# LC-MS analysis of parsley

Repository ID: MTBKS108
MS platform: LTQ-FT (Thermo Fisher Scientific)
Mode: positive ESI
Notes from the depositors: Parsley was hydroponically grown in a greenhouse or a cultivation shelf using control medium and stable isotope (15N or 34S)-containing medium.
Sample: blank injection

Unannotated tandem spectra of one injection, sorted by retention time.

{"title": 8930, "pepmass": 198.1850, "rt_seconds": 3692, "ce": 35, "data": [[68.9825,490],[80.9686,588],[82.9789,999],[92.9130,466],[94.9892,552],[97.0363,943],[100.0382,441],[107.0586,628],[111.0374,316],[114.0582,230],[120.9671,583],[128.0513,261],[157.0274,338],[180.1111,272]]}

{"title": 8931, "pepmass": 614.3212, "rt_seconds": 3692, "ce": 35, "data": [[177.0495,75],[267.0347,149],[277.2563,120],[345.3367,161],[502.7914,68],[550.4491,72],[555.2766,95],[568.0084,129],[568.8354,69],[572.9946,157],[577.3895,81],[579.3919,82],[593.1141,128],[596.1977,999]]}

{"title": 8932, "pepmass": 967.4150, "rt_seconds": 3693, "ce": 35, "data": [[635.7559,164],[777.9312,662],[793.3776,149],[802.7588,171],[827.0139,165],[855.4056,999],[880.0811,65],[886.4213,107],[906.0784,137],[948.9433,850],[949.8052,326],[950.6306,234]]}

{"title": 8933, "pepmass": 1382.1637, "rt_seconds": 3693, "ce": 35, "data": [[1301.5541,999]]}

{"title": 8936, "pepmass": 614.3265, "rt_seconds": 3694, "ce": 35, "data": [[359.2356,314],[400.6638,390],[464.4876,516],[536.3859,459],[541.8067,399],[552.3884,260],[567.4617,985],[568.0832,840],[568.7178,500],[572.7128,485],[578.3364,959],[595.4208,999],[596.2114,906],[596.8762,362]]}

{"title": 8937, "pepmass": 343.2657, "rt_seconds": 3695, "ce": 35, "data": [[301.7747,16],[307.2215,51],[325.2106,999]]}

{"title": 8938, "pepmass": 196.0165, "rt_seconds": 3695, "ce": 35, "data": [[80.9490,23],[121.9388,30],[136.1509,22],[138.1260,814],[139.1066,144],[149.0574,27],[150.0586,25],[151.1039,33],[151.9979,44],[154.9789,999],[161.0424,68],[163.1244,28],[177.0899,118],[177.8576,34]]}

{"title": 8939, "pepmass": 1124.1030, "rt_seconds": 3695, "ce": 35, "data": [[587.2157,392],[892.1160,375],[984.0144,97],[990.2305,453],[990.9993,159],[992.1243,421],[1018.2866,454],[1056.2825,255],[1078.0559,144],[1083.3425,999],[1097.2906,105],[1105.4849,210]]}

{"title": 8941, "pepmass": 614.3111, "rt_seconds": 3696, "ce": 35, "data": [[198.2012,186],[307.0908,570],[359.3830,240],[442.2368,224],[539.6742,189],[541.3633,425],[573.7607,268],[578.6989,288],[582.9517,195],[589.1238,265],[590.3658,155],[591.2698,619],[595.4901,445],[596.4494,999]]}

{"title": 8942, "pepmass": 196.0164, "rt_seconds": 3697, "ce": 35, "data": [[97.1149,32],[109.0212,44],[112.0025,32],[138.0380,966],[139.0838,144],[151.0448,76],[151.8507,65],[155.0065,999],[168.2022,53],[172.8650,33],[177.2292,90],[178.1959,93],[184.2265,154],[187.0087,43]]}

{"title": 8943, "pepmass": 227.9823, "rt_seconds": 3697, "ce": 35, "data": [[95.1111,22],[109.8559,32],[149.1159,18],[157.9529,15],[168.9046,13],[172.2122,14],[175.2264,23],[186.9557,999],[205.0150,30],[207.2585,24],[210.2636,79],[211.0166,38],[213.9019,26],[216.0844,13]]}

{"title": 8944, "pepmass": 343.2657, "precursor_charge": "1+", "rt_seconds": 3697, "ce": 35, "data": [[185.1862,15],[297.3067,11],[302.1519,12],[307.3622,57],[311.3065,14],[323.0790,13],[325.2877,999],[326.2541,23],[334.1539,15]]}

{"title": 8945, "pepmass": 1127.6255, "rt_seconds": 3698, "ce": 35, "data": [[1013.8048,360],[1029.1289,350],[1066.3976,605],[1084.1241,214],[1091.4221,298],[1109.1803,999],[1109.9209,616]]}

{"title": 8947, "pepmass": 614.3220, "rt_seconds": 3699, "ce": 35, "data": [[359.8458,173],[436.9836,471],[523.4473,339],[525.2790,212],[529.6627,167],[545.2476,266],[570.1741,274],[573.3056,187],[579.4457,255],[588.7717,325],[591.7056,560],[595.4794,999],[596.4520,847],[601.4083,679]]}

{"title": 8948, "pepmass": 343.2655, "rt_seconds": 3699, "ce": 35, "data": [[123.0757,10],[247.3103,11],[249.2761,17],[296.9734,11],[302.2062,18],[325.1706,999]]}

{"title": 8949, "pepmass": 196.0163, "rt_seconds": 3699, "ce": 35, "data": [[133.1337,34],[135.0181,24],[137.1127,45],[137.9911,999],[139.1378,140],[150.1855,24],[151.0005,22],[152.0504,47],[154.9878,819],[163.1160,27],[172.7992,32],[174.8819,75],[177.1469,89],[178.1310,120]]}

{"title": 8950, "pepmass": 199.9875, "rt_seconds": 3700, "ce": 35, "data": [[69.0827,15],[70.0629,11],[82.0566,13],[82.9977,24],[84.0206,24],[98.0459,14],[111.1109,19],[122.0641,13],[157.1606,11],[158.9644,999],[181.1172,10],[182.0448,20]]}

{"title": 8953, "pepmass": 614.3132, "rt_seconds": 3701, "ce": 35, "data": [[236.9895,135],[390.9390,120],[394.3787,211],[428.1139,184],[500.0795,999],[531.2125,137],[554.6615,152],[569.7749,255],[570.9312,459],[573.6368,321],[577.9781,419],[583.7138,163],[595.6351,336],[596.4022,392]]}

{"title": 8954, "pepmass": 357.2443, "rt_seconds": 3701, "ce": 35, "data": [[159.1210,12],[173.2208,10],[184.9898,11],[197.2399,10],[221.1456,11],[223.0451,14],[263.2387,11],[303.0347,13],[313.1028,13],[314.8474,11],[315.8170,60],[321.2265,65],[339.2935,999]]}

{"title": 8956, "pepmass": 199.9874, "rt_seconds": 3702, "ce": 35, "data": [[83.0633,18],[83.9529,12],[97.0007,21],[98.0179,19],[108.1195,12],[111.0695,14],[158.8866,999],[179.1789,12],[182.1161,17]]}

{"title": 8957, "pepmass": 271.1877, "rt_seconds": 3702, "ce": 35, "data": [[95.1053,55],[111.1159,39],[121.0220,36],[129.0726,55],[143.1607,28],[147.1012,106],[157.1123,62],[161.0989,42],[193.0472,70],[211.1143,46],[229.2777,77],[230.0340,54],[253.1791,999],[257.0938,29]]}

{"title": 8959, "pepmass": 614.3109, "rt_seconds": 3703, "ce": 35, "data": [[287.3205,365],[361.2043,490],[555.3482,306],[556.2065,405],[567.6347,779],[570.0075,999],[572.7632,492],[575.9706,709],[578.7772,533],[590.2915,679],[593.8480,366],[595.8845,816],[598.3282,344],[604.5770,326]]}

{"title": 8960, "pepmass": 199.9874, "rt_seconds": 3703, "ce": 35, "data": [[83.0708,15],[84.0864,12],[98.0276,23],[107.9820,11],[111.1502,15],[111.8697,10],[122.0318,11],[157.8194,22],[158.9898,999],[181.1906,18],[182.0368,15]]}

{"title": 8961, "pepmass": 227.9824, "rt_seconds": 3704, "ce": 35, "data": [[102.0614,13],[107.0164,17],[186.8693,999]]}

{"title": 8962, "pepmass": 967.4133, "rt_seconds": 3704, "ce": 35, "data": [[605.3869,490],[704.4077,109],[720.9585,572],[906.4612,218],[911.8647,721],[915.5067,999],[921.2278,362],[925.9747,106],[949.1522,248],[949.8986,408]]}

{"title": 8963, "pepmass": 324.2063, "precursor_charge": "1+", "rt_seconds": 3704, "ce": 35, "data": [[143.1426,11],[212.1285,17],[213.1326,50],[247.2186,21],[265.2372,14],[268.1457,768],[269.1681,999],[283.9154,17],[306.7395,15],[307.3487,130]]}

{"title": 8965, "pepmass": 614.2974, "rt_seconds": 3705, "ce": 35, "data": [[343.4003,317],[443.2816,195],[454.7810,212],[467.5418,242],[541.0123,519],[567.4274,310],[570.8686,144],[572.4146,194],[586.0651,298],[592.1945,396],[595.7919,723],[596.6253,999],[604.7379,324],[606.7210,218]]}

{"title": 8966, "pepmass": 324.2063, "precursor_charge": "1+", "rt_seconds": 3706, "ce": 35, "data": [[183.1644,10],[212.0835,14],[213.0650,28],[267.0705,17],[268.1768,610],[269.2369,999],[279.2326,13],[283.7692,26],[307.1884,96]]}

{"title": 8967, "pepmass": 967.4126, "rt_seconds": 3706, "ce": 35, "data": [[634.7167,999],[836.0402,480],[869.0518,511],[902.5983,349],[913.7206,106],[925.3901,150],[945.3373,148],[949.4130,298],[952.8051,131],[954.0228,107]]}

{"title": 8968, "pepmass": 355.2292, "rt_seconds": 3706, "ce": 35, "data": [[132.9356,17],[157.1196,11],[163.1631,20],[170.9464,16],[261.2010,23],[266.9908,67],[276.9451,12],[296.2570,11],[311.9547,19],[313.7615,364],[319.2558,56],[326.3293,144],[331.7335,86],[337.3715,999]]}

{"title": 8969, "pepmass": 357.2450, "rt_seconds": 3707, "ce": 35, "data": [[175.0190,19],[245.2007,58],[258.9286,13],[269.2401,15],[297.1333,15],[303.3350,15],[314.2249,18],[315.3711,16],[316.0133,92],[321.2634,113],[325.3900,12],[332.6729,13],[339.2934,999],[340.0153,22]]}

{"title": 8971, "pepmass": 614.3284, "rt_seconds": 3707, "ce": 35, "data": [[272.1250,62],[387.2241,85],[484.3795,73],[533.9914,128],[547.9662,137],[567.5389,96],[572.8735,94],[579.6456,65],[580.4654,272],[587.3452,75],[588.0565,150],[593.9684,301],[596.1339,999],[597.1022,82]]}

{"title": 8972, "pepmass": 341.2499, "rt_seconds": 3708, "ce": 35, "data": [[106.9598,19],[121.0435,38],[123.0905,14],[135.1053,32],[146.9252,29],[148.9255,20],[160.9919,27],[175.1727,26],[217.1124,19],[231.1410,19],[245.0954,25],[299.6924,22],[305.3643,35],[323.2114,999]]}

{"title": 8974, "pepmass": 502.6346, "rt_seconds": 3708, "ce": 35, "data": [[339.1998,358],[355.1613,399],[376.7177,261],[395.3230,289],[408.8782,266],[430.1955,254],[445.8390,240],[455.9305,370],[458.9719,266],[461.1346,273],[484.2819,999],[485.8372,502],[492.9504,658],[495.1940,301]]}

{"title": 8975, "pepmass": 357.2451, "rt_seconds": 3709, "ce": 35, "data": [[120.9671,12],[160.9965,12],[245.2655,25],[251.2620,11],[261.2967,14],[297.2685,28],[310.0121,17],[311.2490,25],[313.2283,12],[314.7896,14],[315.8904,94],[321.2966,101],[333.6614,41],[339.3204,999]]}

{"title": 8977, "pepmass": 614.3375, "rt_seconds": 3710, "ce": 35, "data": [[331.3394,164],[340.2643,189],[395.3052,170],[474.4766,200],[489.2505,159],[560.0858,235],[572.5464,338],[573.2574,199],[578.0729,562],[578.8704,215],[583.5491,230],[595.7678,977],[596.8578,999],[606.1864,361]]}

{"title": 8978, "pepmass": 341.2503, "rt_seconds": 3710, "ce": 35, "data": [[109.1157,28],[121.0093,46],[123.0254,28],[135.0899,22],[142.9694,17],[149.1613,43],[175.1222,17],[217.1380,18],[231.0923,22],[245.0606,28],[247.1443,32],[295.1817,21],[305.2455,55],[323.2617,999]]}

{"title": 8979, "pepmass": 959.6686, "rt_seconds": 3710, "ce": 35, "data": [[703.7921,145],[742.1469,237],[758.8550,999],[786.9985,484],[872.1699,240],[941.1240,675],[941.9708,843]]}

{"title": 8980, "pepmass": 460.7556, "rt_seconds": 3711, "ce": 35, "data": [[306.7048,340],[397.2760,301],[398.1545,158],[401.7408,176],[415.1279,340],[417.3484,189],[419.0406,201],[425.2549,275],[430.1566,246],[431.3897,258],[440.1842,217],[442.2504,999],[443.2609,614],[444.3912,213]]}

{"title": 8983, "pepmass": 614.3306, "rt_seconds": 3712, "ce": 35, "data": [[325.2928,55],[383.4008,57],[457.2446,58],[464.4219,58],[481.3918,84],[509.8043,55],[568.4354,80],[578.0035,132],[591.4947,142],[594.4278,76],[595.7184,999],[596.8031,208],[597.4480,78],[612.6597,62]]}

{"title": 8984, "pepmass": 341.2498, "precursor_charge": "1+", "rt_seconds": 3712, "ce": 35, "data": [[109.0839,28],[120.9834,23],[135.1341,23],[142.9906,15],[146.9295,18],[151.1367,13],[156.9613,12],[163.1923,13],[200.9662,12],[203.0839,12],[283.0605,14],[300.2502,21],[305.3134,42],[323.3240,999]]}

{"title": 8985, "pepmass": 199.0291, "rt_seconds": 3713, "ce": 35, "data": [[69.0533,194],[78.9932,103],[81.0503,203],[83.0296,433],[92.9717,169],[94.9807,184],[96.9726,450],[99.8890,173],[107.0576,196],[110.8941,221],[114.1395,116],[121.0943,240],[128.1045,135],[157.9057,999]]}

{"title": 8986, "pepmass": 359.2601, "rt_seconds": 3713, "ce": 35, "data": [[105.9523,36],[191.2401,25],[202.2495,28],[205.0989,25],[212.8518,34],[247.2507,29],[275.7574,47],[317.9632,76],[323.2650,130],[328.6704,41],[331.0291,37],[341.3472,999],[342.3145,32],[349.8598,25]]}

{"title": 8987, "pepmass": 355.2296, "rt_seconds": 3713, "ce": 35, "data": [[223.0962,18],[225.2221,19],[238.9567,20],[261.3158,35],[267.0667,46],[268.8468,21],[295.3161,23],[309.2268,37],[313.7593,317],[319.3222,75],[327.3579,44],[336.2471,162],[337.2382,999],[344.3166,18]]}

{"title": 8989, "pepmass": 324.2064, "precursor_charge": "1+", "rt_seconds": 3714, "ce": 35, "data": [[212.0452,34],[268.1863,999]]}

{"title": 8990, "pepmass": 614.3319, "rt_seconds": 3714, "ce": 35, "data": [[380.7224,112],[518.0183,141],[525.9616,291],[543.7419,89],[558.4292,72],[568.4120,265],[569.2324,225],[573.0423,126],[578.4526,135],[595.9230,999],[596.7746,188],[606.6863,155],[607.7993,91],[610.8864,87]]}

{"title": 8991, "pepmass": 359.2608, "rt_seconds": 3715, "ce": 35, "data": [[165.1033,32],[229.0470,24],[251.2392,37],[254.9780,19],[259.2382,44],[265.1618,45],[267.1583,24],[275.0289,19],[296.3228,32],[312.9939,41],[318.1495,126],[331.1251,22],[340.3480,232],[341.2624,999]]}

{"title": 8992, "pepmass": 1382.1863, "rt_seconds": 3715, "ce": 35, "data": [[1328.3942,999]]}

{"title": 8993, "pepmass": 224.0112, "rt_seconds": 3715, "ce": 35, "data": [[137.0927,17],[152.1517,28],[152.9898,37],[163.1291,26],[177.1927,33],[182.9854,999],[187.2328,29],[195.0613,20],[196.2217,16],[200.8922,79],[205.1131,70],[207.1492,214],[207.9991,192],[208.9467,33]]}

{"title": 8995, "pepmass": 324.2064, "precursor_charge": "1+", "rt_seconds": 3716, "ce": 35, "data": [[212.2065,33],[268.1886,999]]}

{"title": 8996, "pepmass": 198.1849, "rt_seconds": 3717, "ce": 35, "data": [[69.0558,452],[80.9884,434],[83.0325,885],[92.9573,447],[94.9879,548],[96.9693,999],[100.0847,365],[107.0356,666],[111.1152,252],[114.1102,285],[121.0842,595],[128.0855,339],[157.0478,317],[180.1322,252]]}

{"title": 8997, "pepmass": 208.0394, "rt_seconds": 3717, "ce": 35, "data": [[89.0149,26],[133.0479,30],[134.0798,55],[137.9695,50],[146.1180,26],[151.1045,75],[152.0884,50],[163.9091,27],[166.9891,999],[180.0425,51],[184.8967,246],[186.8055,20],[190.2367,28],[191.0746,22]]}

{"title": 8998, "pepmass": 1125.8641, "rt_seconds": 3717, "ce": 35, "data": [[882.4382,670],[930.5947,485],[932.7922,226],[993.3264,101],[1080.0446,76],[1087.9922,84],[1107.7019,999],[1110.4323,601],[1113.9277,339]]}

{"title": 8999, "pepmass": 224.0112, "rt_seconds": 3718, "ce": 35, "data": [[109.1195,21],[147.0838,24],[152.0644,57],[153.0546,56],[159.0237,19],[182.9664,999],[196.2147,18],[200.8582,69],[205.1241,50],[206.1596,37],[206.9997,256],[207.9842,185],[209.0354,20],[210.1939,22]]}

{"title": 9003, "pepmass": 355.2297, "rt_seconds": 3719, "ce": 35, "data": [[146.9845,15],[149.0951,17],[171.1061,16],[222.9356,16],[261.2137,15],[267.1887,16],[295.2051,19],[296.1836,14],[297.2353,17],[309.2001,23],[313.7955,278],[319.3327,57],[331.6591,42],[337.3723,999]]}

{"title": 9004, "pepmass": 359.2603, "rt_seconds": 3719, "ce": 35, "data": [[130.8985,17],[184.1465,25],[229.1255,61],[276.0123,37],[300.7384,25],[313.2007,59],[314.1152,18],[315.1028,19],[315.8956,21],[317.9289,71],[323.1321,199],[341.2846,999],[342.0985,18],[346.3283,26]]}

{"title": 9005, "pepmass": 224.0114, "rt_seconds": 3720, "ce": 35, "data": [[123.0752,13],[152.0542,36],[153.0489,33],[165.0228,16],[178.1649,14],[182.8825,999],[187.1265,23],[200.9477,50],[205.1600,32],[206.1435,20],[207.0583,234],[208.0571,183],[209.0166,39],[209.9277,16]]}

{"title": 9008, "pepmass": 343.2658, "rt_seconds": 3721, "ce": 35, "data": [[227.1378,11],[283.2600,11],[307.2245,35],[314.3714,57],[325.3325,999],[334.3340,12]]}

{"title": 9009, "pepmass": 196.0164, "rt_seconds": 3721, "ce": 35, "data": [[88.9469,27],[94.9109,23],[111.0100,32],[138.0895,820],[139.0136,99],[149.1726,34],[151.1260,49],[151.9895,87],[153.0999,21],[154.9971,999],[172.8582,27],[177.1131,79],[178.0949,77],[186.9357,42]]}

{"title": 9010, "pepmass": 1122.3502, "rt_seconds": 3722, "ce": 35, "data": [[388.1068,45],[746.8608,52],[767.1606,82],[778.1294,167],[779.2913,86],[878.1943,322],[879.0864,113],[890.2628,174],[970.1561,93],[971.1981,61],[990.0344,999],[991.1748,155],[1105.4810,75],[1118.7970,76]]}

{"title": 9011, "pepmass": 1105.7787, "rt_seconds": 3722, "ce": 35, "data": [[981.7217,393],[1001.9415,77],[1066.6621,234],[1087.2136,815],[1088.0917,999]]}

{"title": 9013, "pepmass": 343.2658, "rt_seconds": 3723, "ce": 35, "data": [[173.0821,11],[268.8831,11],[297.3713,15],[302.1324,10],[307.3092,34],[325.2921,999]]}

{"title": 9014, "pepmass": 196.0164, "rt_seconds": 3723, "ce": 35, "data": [[88.9955,39],[110.0612,54],[124.0909,26],[133.0988,38],[138.1187,966],[139.1465,103],[151.1413,75],[151.9113,47],[153.0456,30],[154.8852,999],[162.9282,36],[173.0159,27],[177.1978,71],[178.1485,82]]}

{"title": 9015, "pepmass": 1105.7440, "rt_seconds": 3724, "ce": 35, "data": [[949.5054,921],[1000.6555,764],[1079.8306,855],[1086.0624,999],[1088.8860,427]]}

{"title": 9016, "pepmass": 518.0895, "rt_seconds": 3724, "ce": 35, "data": [[301.2546,494],[429.7680,313],[457.3262,518],[463.4080,283],[471.2333,489],[473.2372,306],[485.9922,247],[487.1609,430],[489.3022,352],[499.6552,999],[500.3511,637],[504.0969,553],[509.5386,408],[513.4394,472]]}

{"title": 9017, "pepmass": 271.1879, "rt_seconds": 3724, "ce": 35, "data": [[109.1300,33],[133.0000,49],[136.9789,52],[147.0704,84],[186.9849,33],[196.8960,37],[208.9448,33],[211.1907,480],[225.0886,58],[229.1716,70],[230.0205,66],[249.7827,44],[253.1296,999],[253.8162,30]]}

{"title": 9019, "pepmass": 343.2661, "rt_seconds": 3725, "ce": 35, "data": [[210.9332,11],[245.0952,16],[247.2830,16],[283.1282,13],[297.2286,17],[301.2143,10],[302.0945,17],[307.2841,28],[315.3841,30],[324.7138,208],[325.3167,999],[325.9532,10]]}

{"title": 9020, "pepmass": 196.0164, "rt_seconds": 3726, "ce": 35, "data": [[109.9094,47],[124.0595,26],[133.0055,66],[138.0116,776],[138.9986,81],[151.1633,56],[151.8518,67],[154.9234,999],[159.1853,22],[161.1000,19],[164.1504,24],[177.0018,101],[178.0249,80],[179.1425,26]]}

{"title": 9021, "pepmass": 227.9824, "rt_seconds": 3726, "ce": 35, "data": [[95.0112,12],[116.0950,15],[121.1062,13],[127.1190,16],[168.0378,13],[170.0205,12],[181.2267,19],[182.0105,44],[186.9557,999],[193.0106,24],[207.1388,14],[210.1539,106],[211.1224,17],[216.0404,19]]}

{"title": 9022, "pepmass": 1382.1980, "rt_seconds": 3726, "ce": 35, "data": [[1060.9008,999]]}

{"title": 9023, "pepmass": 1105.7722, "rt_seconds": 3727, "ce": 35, "data": [[861.9620,589],[1030.2981,999],[1037.3915,312],[1048.6176,659],[1088.4570,817]]}

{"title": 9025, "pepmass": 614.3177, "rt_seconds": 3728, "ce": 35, "data": [[325.3959,208],[381.1669,279],[517.9957,411],[538.9687,440],[549.9733,237],[553.4799,334],[591.8790,237],[593.1390,340],[594.0092,301],[595.6855,399],[596.5933,999],[604.5132,583],[605.2233,254],[610.9380,221]]}

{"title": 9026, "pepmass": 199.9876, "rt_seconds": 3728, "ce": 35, "data": [[83.0184,19],[84.0487,16],[92.9781,17],[95.0721,16],[96.9753,18],[98.0455,22],[106.9567,10],[129.1621,11],[158.8464,999],[181.0583,19],[182.0585,18]]}

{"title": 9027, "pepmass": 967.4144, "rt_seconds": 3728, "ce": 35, "data": [[683.0773,330],[736.7834,212],[808.3766,594],[809.6398,219],[847.0086,432],[895.3294,206],[902.6342,794],[916.9908,565],[923.2312,287],[934.6058,999],[940.4030,256],[949.2360,727],[950.5311,646],[952.7461,703]]}

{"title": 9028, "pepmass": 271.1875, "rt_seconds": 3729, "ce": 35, "data": [[94.8905,35],[111.0556,38],[129.1262,47],[147.0795,53],[155.0829,41],[170.9721,48],[211.0835,584],[225.1946,93],[227.1306,54],[229.1857,55],[230.0179,124],[235.1533,38],[253.1149,999],[265.7205,33]]}

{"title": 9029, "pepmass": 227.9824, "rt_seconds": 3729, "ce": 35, "data": [[130.9483,25],[141.0552,21],[144.0115,21],[181.1800,19],[184.0398,22],[185.1564,31],[186.9433,999],[191.1874,17],[200.1900,24],[207.1738,19],[208.1576,38],[209.1016,286],[210.1263,230],[211.1921,25]]}

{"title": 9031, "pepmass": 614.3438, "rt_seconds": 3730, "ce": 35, "data": [[213.1072,93],[340.0153,120],[496.3995,128],[508.8353,163],[530.0928,196],[552.0049,165],[554.5041,96],[556.8173,105],[568.0379,226],[578.7300,241],[585.2526,117],[595.5728,847],[596.4942,999],[603.7651,102]]}

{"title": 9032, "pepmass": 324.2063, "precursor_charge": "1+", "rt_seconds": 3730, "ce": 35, "data": [[185.1234,13],[212.0933,21],[213.0651,27],[268.1765,862],[269.2660,999],[281.3025,13],[283.9182,14],[307.2899,116]]}

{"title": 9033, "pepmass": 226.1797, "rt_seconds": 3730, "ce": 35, "data": [[173.1305,10],[180.1017,46],[185.0222,13],[191.1055,10],[198.1018,31],[208.0939,999]]}

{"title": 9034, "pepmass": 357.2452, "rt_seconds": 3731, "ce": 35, "data": [[203.2143,16],[225.1194,20],[271.1648,13],[288.2026,18],[296.2738,15],[296.9836,14],[311.2876,29],[314.7403,25],[315.8889,98],[321.3954,93],[338.7072,325],[339.3135,999],[340.2985,16],[347.9048,14]]}

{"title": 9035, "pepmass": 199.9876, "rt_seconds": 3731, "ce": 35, "data": [[83.0567,21],[83.9333,20],[96.9746,15],[97.9581,24],[107.0510,13],[111.9485,12],[125.0773,10],[158.8815,999],[182.1064,33]]}

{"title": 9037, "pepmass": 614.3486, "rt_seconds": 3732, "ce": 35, "data": [[298.1735,177],[384.1527,196],[398.3325,247],[443.8274,529],[453.2405,290],[558.5428,314],[568.3422,296],[578.0740,205],[582.4627,215],[591.0860,598],[595.7739,999],[596.5441,355],[605.1022,391],[609.6499,215]]}

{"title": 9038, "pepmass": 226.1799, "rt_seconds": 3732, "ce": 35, "data": [[180.1308,57],[185.0119,14],[198.1966,29],[208.0827,999]]}

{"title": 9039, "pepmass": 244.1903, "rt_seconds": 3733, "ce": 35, "data": [[226.1487,999]]}

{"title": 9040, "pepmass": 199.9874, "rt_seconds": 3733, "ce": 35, "data": [[81.0705,10],[84.0573,16],[97.0556,15],[98.0764,16],[101.0881,14],[108.0575,13],[122.0583,12],[158.8653,999],[164.1272,15],[182.0993,24]]}

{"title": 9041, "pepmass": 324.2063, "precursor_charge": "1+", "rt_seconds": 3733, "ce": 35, "data": [[157.1087,11],[169.1471,13],[212.0573,46],[213.1581,35],[247.2352,27],[268.1442,785],[269.1680,999],[283.7024,21],[289.2428,10],[307.2534,123]]}

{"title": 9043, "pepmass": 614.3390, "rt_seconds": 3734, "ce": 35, "data": [[226.1876,273],[332.3594,228],[401.3445,161],[482.3218,221],[490.7378,158],[548.1426,308],[567.7894,868],[568.9507,221],[572.5152,400],[594.6670,233],[595.4931,203],[596.4338,999],[602.5522,341],[606.2773,342]]}

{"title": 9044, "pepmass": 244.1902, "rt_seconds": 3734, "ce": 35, "data": [[226.1496,999]]}

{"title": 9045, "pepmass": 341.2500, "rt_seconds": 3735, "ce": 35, "data": [[107.0578,15],[121.0356,41],[132.9367,16],[135.0726,39],[147.0020,14],[148.9857,21],[161.0661,16],[173.0180,17],[217.0207,25],[231.1165,23],[247.2631,37],[305.3145,55],[313.2166,16],[323.2296,999]]}

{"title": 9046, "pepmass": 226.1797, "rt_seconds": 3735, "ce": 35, "data": [[180.1575,54],[185.0549,13],[198.2363,25],[208.0961,999]]}

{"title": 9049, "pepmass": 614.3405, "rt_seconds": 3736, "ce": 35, "data": [[250.2087,278],[444.4371,126],[533.7499,177],[550.5360,119],[555.9914,178],[567.9507,232],[568.6837,240],[569.6254,169],[573.4752,127],[577.9609,169],[595.4839,653],[596.3318,999],[596.9905,194],[604.5634,134]]}
